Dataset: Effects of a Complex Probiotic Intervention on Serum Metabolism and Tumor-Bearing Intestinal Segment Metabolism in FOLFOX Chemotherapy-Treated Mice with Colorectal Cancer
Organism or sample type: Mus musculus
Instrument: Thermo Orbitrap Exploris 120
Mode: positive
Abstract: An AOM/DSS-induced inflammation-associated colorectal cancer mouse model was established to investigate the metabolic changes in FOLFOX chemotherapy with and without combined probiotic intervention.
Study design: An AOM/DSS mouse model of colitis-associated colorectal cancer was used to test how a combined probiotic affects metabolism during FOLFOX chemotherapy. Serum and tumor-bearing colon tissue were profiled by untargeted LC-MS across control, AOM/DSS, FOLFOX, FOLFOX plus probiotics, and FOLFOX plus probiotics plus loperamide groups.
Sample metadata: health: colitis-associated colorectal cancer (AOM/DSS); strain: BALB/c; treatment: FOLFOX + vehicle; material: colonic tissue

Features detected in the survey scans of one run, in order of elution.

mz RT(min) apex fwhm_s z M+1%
597.303 2.41 4.0e5 3 - -
337.148 2.41 3.6e5 8 - -
264.108 2.41 2.9e5 23 - -
353.122 2.41 2.6e5 7 - -
130.097 2.42 2.7e6 6 1 5
548.296 2.42 2.3e6 3 1 25
128.082 2.42 1.4e6 16 - -
564.270 2.42 1.1e6 3 1 32
144.113 2.42 9.0e5 12 - -
122.081 2.42 6.8e5 19 - -
74.071 2.42 6.3e5 11 - -
100.076 2.42 5.6e5 22 - -
112.087 2.42 4.3e5 7 - -
586.252 2.42 3.7e5 3 - -
170.129 2.42 3.1e5 10 - -
315.166 2.42 3.0e5 7 - -
346.211 2.42 3.0e5 3 - -
126.102 2.42 2.9e5 33 - -
88.087 2.43 1.8e6 9 - -
253.118 2.43 1.7e6 3 - -
524.298 2.43 1.3e6 3 - -
274.165 2.43 1.2e6 3 - -
302.218 2.43 8.5e5 5 1 16
97.076 2.43 6.5e5 69 - -
347.150 2.43 5.9e5 3 - -
161.103 2.43 3.4e5 16 - -
316.212 2.43 3.4e5 3 - -
224.089 2.43 2.7e5 6 - -
94.065 2.43 2.6e5 5 - -
520.244 2.43 2.4e5 3 - -
223.094 2.44 1.9e6 7 1 9
130.122 2.44 8.2e5 8 - -
797.468 2.44 5.6e5 3 - -
168.025 2.44 4.9e5 13 - -
129.139 2.44 3.5e5 21 - -
104.992 2.44 3.3e5 15 - -
819.450 2.44 2.9e5 3 - -
256.140 2.45 2.2e6 7 1 11
300.180 2.45 6.8e5 3 - -
118.122 2.45 5.6e5 3 - -
113.107 2.45 4.3e5 9 - -
225.085 2.45 2.7e5 3 - -
158.165 2.46 3.2e6 19 1 9
583.324 2.46 3.2e6 3 1 31
170.081 2.46 2.2e6 4 - -
601.335 2.46 2.1e6 3 1 29
90.091 2.46 1.7e6 5 - -
623.317 2.46 1.5e6 3 - -
205.104 2.46 1.3e6 3 - -
498.283 2.46 9.3e5 3 1 24
72.081 2.46 9.1e5 8 - -
639.291 2.46 7.9e5 3 - -
472.281 2.46 7.0e5 3 - -
160.042 2.46 6.5e5 3 - -
145.072 2.46 3.9e5 3 - -
127.091 2.46 3.5e5 7 - -
159.113 2.46 3.1e5 10 - -
241.061 2.46 2.8e5 3 - -
159.088 2.46 2.6e5 10 - -
227.102 2.47 2.1e6 13 1 11
766.414 2.47 2.1e6 3 - -
210.050 2.47 1.1e6 4 - -
359.265 2.47 8.8e5 3 - -
175.001 2.47 7.2e5 9 - -
256.097 2.47 7.0e5 3 - -
173.165 2.47 6.4e5 3 - -
545.272 2.47 6.4e5 3 - -
387.176 2.47 6.2e5 3 - -
581.309 2.47 4.6e5 3 - -
270.059 2.47 4.3e5 3 - -
399.260 2.47 3.1e5 6 - -
372.213 2.47 2.8e5 4 - -
314.181 2.47 2.7e5 3 - -
369.112 2.48 2.5e6 3 1 22
103.054 2.48 2.4e6 3 - -
518.214 2.48 1.7e6 3 1 46
149.060 2.48 1.6e6 3 - -
283.129 2.48 1.5e6 3 - -
248.077 2.48 1.3e6 4 1 17
134.032 2.48 9.3e5 9 - -
131.049 2.48 9.1e5 3 - -
734.569 2.48 9.0e5 7 - -
264.054 2.48 8.1e5 5 - -
190.086 2.48 6.4e5 4 - -
413.156 2.48 6.0e5 3 - -
282.027 2.48 5.5e5 3 - -
371.124 2.48 5.4e5 3 - -
226.024 2.48 5.4e5 3 - -
353.134 2.48 5.3e5 3 - -
394.161 2.48 5.3e5 4 - -
391.093 2.48 5.3e5 3 - -
332.181 2.48 5.1e5 3 - -
111.016 2.48 4.8e5 8 - -
289.103 2.48 4.7e5 5 - -
373.281 2.48 4.5e5 3 - -
286.090 2.48 4.4e5 7 - -
118.065 2.48 4.3e5 7 - -
301.150 2.48 3.7e5 3 - -
387.085 2.48 3.6e5 3 - -
238.141 2.48 3.4e5 5 - -
